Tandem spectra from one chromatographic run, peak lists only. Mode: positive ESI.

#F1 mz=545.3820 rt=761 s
# S (30-100%)
97.1004 272.1714 434.2167 456.4702 504.3198 504.3582 537.2792
# M (5-30%)
232.1231 329.1654 376.3310

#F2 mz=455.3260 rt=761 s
# S (30-100%)
414.2859 415.2957 415.3124 418.3543 455.3198
# M (5-30%)
109.0997 159.0737 287.1226 329.1264 417.3486

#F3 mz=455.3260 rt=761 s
# S (30-100%)
413.3059 415.3122
# M (5-30%)
215.1487 291.2183 329.2664 414.2690 414.2985 415.2223 415.2406 415.2921

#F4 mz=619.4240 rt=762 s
# S (30-100%)
204.0663 278.1910 283.2685 291.1653 343.2283 382.2388 410.1793 473.4112 578.3329 578.3984

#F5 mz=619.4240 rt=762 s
# S (30-100%)
619.4286
# M (5-30%)
234.1645 240.8859 245.1211 291.2252 364.2036 542.3389 552.1945 578.4023 601.4382

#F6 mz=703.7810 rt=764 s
# S (30-100%)
703.7822
# M (5-30%)
117.0867 189.1146 412.2012 415.2690 448.5135 474.1929 504.3054 573.5613 622.9694

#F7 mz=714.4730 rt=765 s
# S (30-100%)
714.4765
# M (5-30%)
115.0732 192.1330 341.2458 407.7156 441.3126 446.9131 575.5273 584.4691 657.2509

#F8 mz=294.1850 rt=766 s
# S (30-100%)
67.0539 91.0596 94.0312 95.0441 135.0264 201.0386 208.1202 223.1387 236.0354 251.1569

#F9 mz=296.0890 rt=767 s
# S (30-100%)
81.0675 133.0647 144.1349 154.9975 225.1170 252.1434 256.2614 266.0999 266.1501 268.1849

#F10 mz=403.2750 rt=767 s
# S (30-100%)
57.0701 95.0854 109.1061 149.0427 153.0430 163.0618 215.1431 217.0987 290.8824 329.2281

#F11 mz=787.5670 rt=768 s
# S (30-100%)
397.2947
# M (5-30%)
185.0726 238.1192 309.2761 313.9797 396.2991 398.2990 563.3876 747.0140 772.7977

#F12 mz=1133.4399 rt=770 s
# S (30-100%)
295.1221 333.2130 415.1892 641.3943 642.9329 650.1958 708.9492 995.9786 1087.3892

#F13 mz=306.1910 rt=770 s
# S (30-100%)
83.0864 98.9815 109.0642 111.0428 119.0520 207.1069 208.1205 219.9873 220.1103 248.1495

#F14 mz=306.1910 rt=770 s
# S (30-100%)
125.1061 157.0291 163.0627 193.0970 213.1748 220.1034 263.1558 269.7075 277.1812 289.2806

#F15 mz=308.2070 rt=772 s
# S (30-100%)
85.0694 116.8792 146.9959 168.0955 223.1360 224.1714 235.1323 237.1534 291.0963 308.2082

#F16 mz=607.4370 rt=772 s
# S (30-100%)
149.1327 231.0869 285.1171 288.1725 469.2257 589.4850
# M (5-30%)
78.9587 286.1149 421.0416 422.2394

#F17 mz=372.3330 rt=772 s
# S (30-100%)
95.0839 149.1302 190.1225 203.1396 207.0519 266.9949 267.0066 268.0048 316.1655 327.3159

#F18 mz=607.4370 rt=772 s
# S (30-100%)
187.1503 235.1263 285.1163 311.2065 323.1565 353.1385 396.2745 438.2310 567.3272 568.2831

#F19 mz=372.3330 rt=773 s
# S (30-100%)
243.2188 372.3306
# M (5-30%)
73.0484 95.0856 201.1642 205.0863 211.0055 211.0576 226.0840 267.9961

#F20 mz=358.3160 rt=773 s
# S (30-100%)
73.0475 95.0855 103.0505 160.0927 201.0540 203.1628 203.1831 204.1424 207.1041 310.6689

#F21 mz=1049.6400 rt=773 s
# S (30-100%)
360.9235 377.1883 637.7498 803.2919 813.6682 824.0235 1029.6654

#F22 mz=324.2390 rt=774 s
# S (30-100%)
186.1914 283.2672 285.1100 324.2423
# M (5-30%)
199.1796 239.1076 250.9680 266.0250 283.1321 284.1216

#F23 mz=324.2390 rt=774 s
# S (30-100%)
99.0495 185.1223 283.2656 284.0524 284.2951
# M (5-30%)
131.0956 154.0381 194.9915 199.1338 283.0408

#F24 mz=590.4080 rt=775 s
# S (30-100%)
119.0845 219.0558 250.1454 250.1535 435.3546 473.1730 546.8332 549.3800 550.4039 582.1939

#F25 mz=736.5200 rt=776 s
# S (30-100%)
282.2937 451.3065 461.3224 523.1305 556.5333 557.5254 596.4512 676.4152 684.9470 696.2698

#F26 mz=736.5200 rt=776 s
# S (30-100%)
264.2030 401.9612 402.2049 476.3142 556.5196 654.9713
# M (5-30%)
407.2621 511.2332 534.5833 611.5480

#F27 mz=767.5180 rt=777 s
# S (30-100%)
274.1728 343.0377 370.9828 428.2883 456.2870 489.2015 489.3336 524.0004 561.0940 640.3505

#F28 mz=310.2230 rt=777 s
# S (30-100%)
83.0902 95.0860 133.0923 177.0657 182.0959 196.1149 218.1491 253.0228 270.2849 270.3032

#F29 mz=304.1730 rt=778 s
# S (30-100%)
82.0240 121.0826 146.0046 149.0345 162.0390 163.0421 260.1514 298.8426
# M (5-30%)
81.0723 91.0511

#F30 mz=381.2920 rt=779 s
# S (30-100%)
81.0765 119.0816 137.1431 165.1703 193.2018 217.1759 225.1557 249.1224 324.2134 364.2850

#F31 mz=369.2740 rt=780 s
# S (30-100%)
87.0328 97.1062 121.0660 122.0301 151.0740 178.1054 193.0905 209.1363 329.0674 352.3002

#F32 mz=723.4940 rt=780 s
# S (30-100%)
343.1605 405.2706 438.1929 446.3004 503.2601 550.4298 580.4517 618.1151 683.1144 683.4510

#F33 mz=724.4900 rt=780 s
# S (30-100%)
724.4996
# M (5-30%)
426.1586
# W (0-5%)
133.0839 194.0856 319.2142 383.1938 583.2722 653.5589 685.4304 707.3682

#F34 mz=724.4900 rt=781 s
# S (30-100%)
724.4952
# M (5-30%)
133.9814 396.1116 447.3792 478.9455 557.3253 603.9836
# W (0-5%)
293.1343 493.0637 685.4555

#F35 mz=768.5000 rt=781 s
# S (30-100%)
728.8188 768.4948
# M (5-30%)
198.9750 334.3101 415.2440 523.0182 600.3831 687.0460 722.4811 751.5279

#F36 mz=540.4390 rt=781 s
# S (30-100%)
138.0971 156.1013 522.4582 540.4448
# M (5-30%)
120.0850 133.0829 156.1098 235.0159 523.4608 524.4789

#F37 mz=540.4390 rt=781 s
# S (30-100%)
93.0728 138.0861 156.1035 156.1142 184.0307 522.4575 523.4548
# M (5-30%)
95.0483 95.0923 327.2032

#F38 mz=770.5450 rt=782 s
# S (30-100%)
770.5421
# M (5-30%)
479.5042
# W (0-5%)
362.1128 368.1845 391.2266 441.1039 500.4200 568.1895 588.3627 743.6007

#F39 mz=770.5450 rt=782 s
# S (30-100%)
770.5451
# M (5-30%)
227.1509 284.7121 327.2444 389.2503 483.1788 707.5403
# W (0-5%)
322.2003 499.3588 734.3272

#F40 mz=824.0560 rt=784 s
# S (30-100%)
824.0579
# M (5-30%)
99.0889 405.2661 517.3270 805.6189 808.6766

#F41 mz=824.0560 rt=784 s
# S (30-100%)
276.9838 337.1054 385.8179 405.3370 561.9908 742.9841 767.3962 777.4801 806.6014 820.5529

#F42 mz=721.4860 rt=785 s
# S (30-100%)
164.9270 271.0102 287.1330 293.1781 397.2946 398.4455 415.3495 513.0638 545.4527 698.9471

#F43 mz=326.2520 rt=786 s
# S (30-100%)
97.0957 105.0735 125.0169 179.0686 200.1095 251.1758 285.0981 285.1253 285.2898 286.1151

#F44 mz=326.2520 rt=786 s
# S (30-100%)
155.0330 174.0744 202.0719 213.1511 284.2911 285.1015 285.3110 286.0993 326.2476
# M (5-30%)
254.2499

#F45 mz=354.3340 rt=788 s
# S (30-100%)
284.2843 284.2943
# M (5-30%)
83.0877 109.1069 199.1276 268.2053 284.3086 337.2914 338.2109 354.3379

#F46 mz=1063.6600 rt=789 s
# S (30-100%)
1063.6447
# W (0-5%)
327.0942 675.4766 715.3097 805.5284 822.5261 956.5698 971.6002 1045.5776

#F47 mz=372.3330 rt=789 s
# S (30-100%)
161.1375 204.1776 217.1085 231.0196 255.0702 267.0011 313.1984 323.6725 330.2415 338.2849

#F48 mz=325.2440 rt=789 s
# S (30-100%)
137.0584 221.0900 235.1419 252.9571 268.9705 282.2046 285.3125
# M (5-30%)
96.9623 162.0646 212.0640

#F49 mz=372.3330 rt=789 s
# S (30-100%)
79.0552 120.9846 121.0162 133.0837 143.0915 177.0958 179.0630 179.0931 189.0997 267.0112

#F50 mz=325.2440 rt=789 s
# S (30-100%)
90.9803 95.0944 121.1062 125.0188 152.0866 199.1399 213.1136 285.1049 285.3101 325.2430

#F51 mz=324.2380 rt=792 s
# S (30-100%)
88.0742 112.1185 131.0889 168.0890 171.1008 196.1254 251.9897 254.1986 268.0158 284.0993

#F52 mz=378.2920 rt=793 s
# S (30-100%)
69.0384 193.0806 225.1412 247.1045 273.1610 333.1806 336.2585 346.8182 361.1942 362.2966

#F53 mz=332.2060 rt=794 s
# S (30-100%)
163.0990 221.1186 261.1609 262.1678 273.0710 289.1717 291.1161 332.2070
# M (5-30%)
260.1443 261.1430

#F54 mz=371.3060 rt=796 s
# S (30-100%)
147.0721 201.9647 202.9732 205.1034 223.1813 258.1786 282.1798 297.1397 315.2237 341.2245

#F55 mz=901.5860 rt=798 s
# S (30-100%)
901.5869
# M (5-30%)
99.0449 719.4849
# W (0-5%)
187.1142 403.3565 485.3225 561.2957 602.5349 687.3657 860.9500

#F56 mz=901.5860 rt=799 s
# S (30-100%)
901.5820
# M (5-30%)
468.4076 729.5640 854.7548
# W (0-5%)
434.2968 582.8773 648.4889 746.6951 784.5013 866.6005

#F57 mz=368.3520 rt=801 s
# S (30-100%)
284.2978
# M (5-30%)
166.9899 285.3047
# W (0-5%)
80.0606 109.1062 125.0194 238.1684 269.2242 284.1952 365.1201

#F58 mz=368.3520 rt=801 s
# S (30-100%)
284.2972
# M (5-30%)
88.0755 135.1169 199.9652 235.1710 281.1693 285.2951
# W (0-5%)
166.9864 199.9711 285.3056

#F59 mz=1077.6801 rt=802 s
# S (30-100%)
173.1671 703.9871 739.2667 808.3101 833.5347 840.5620 1055.1730

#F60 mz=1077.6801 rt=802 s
# S (30-100%)
1077.6803
# M (5-30%)
233.1657 372.1213 430.0844 523.4570 625.6990 654.4052 697.4600 746.8175

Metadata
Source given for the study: cover crops
Preparation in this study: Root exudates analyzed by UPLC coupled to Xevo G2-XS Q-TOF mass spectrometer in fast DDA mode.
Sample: material: root exudate
Dataset: CoverCrop RootExudates LCMS/MS DDA
Tags: cover crops
